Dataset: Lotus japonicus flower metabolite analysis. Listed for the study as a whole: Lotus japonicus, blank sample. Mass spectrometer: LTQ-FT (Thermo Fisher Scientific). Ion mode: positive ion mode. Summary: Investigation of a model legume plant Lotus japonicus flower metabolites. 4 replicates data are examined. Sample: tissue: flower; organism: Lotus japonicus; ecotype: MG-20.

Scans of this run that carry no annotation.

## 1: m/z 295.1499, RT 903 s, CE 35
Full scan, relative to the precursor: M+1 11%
strong (>30%): 249.019 278.109
medium (5-30%): 250.056
weak (<5%): 180.045 162.886 279.124 173.084

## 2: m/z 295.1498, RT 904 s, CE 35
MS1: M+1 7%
strong (>30%): 249.021 278.106
medium (5-30%): 250.124 279.071 180.088 162.919

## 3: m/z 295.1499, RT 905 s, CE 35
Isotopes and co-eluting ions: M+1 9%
strong (>30%): 278.074 249.101
medium (5-30%): 250.057 279.097 162.905 180.148
weak (<5%): 145.007 232.891

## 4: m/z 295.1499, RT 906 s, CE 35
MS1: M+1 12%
strong (>30%): 278.068 249.103
medium (5-30%): 250.098 162.835 279.084 180.118
weak (<5%): 232.795

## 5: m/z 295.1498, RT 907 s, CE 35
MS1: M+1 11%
strong (>30%): 278.138 249.011
medium (5-30%): 162.938 250.089 279.245 180.150
weak (<5%): 145.040

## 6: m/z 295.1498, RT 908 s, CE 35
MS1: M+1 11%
strong (>30%): 278.099 249.036
medium (5-30%): 279.207 163.051 180.105 249.995
weak (<5%): 144.955

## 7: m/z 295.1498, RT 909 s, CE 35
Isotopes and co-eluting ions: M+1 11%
strong (>30%): 278.090 249.063
medium (5-30%): 250.263 162.983 279.107 180.150

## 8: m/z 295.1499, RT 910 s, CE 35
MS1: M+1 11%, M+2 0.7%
strong (>30%): 278.105 249.009
medium (5-30%): 279.077 180.115 162.956 250.126
weak (<5%): 144.989 232.920

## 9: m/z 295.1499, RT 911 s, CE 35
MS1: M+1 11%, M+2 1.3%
strong (>30%): 278.067 249.105
medium (5-30%): 279.128 163.033 180.065 250.087
weak (<5%): 145.114

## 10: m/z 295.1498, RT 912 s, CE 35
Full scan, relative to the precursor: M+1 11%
strong (>30%): 278.099 249.016
medium (5-30%): 279.118 180.031 162.968 250.104

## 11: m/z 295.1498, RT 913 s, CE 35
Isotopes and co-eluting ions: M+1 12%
strong (>30%): 278.120 249.062
medium (5-30%): 279.123 162.870 250.119 180.126
weak (<5%): 144.998

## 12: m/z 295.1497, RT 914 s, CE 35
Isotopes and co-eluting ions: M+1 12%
strong (>30%): 278.093 249.005
medium (5-30%): 250.037 279.178 163.093 180.115
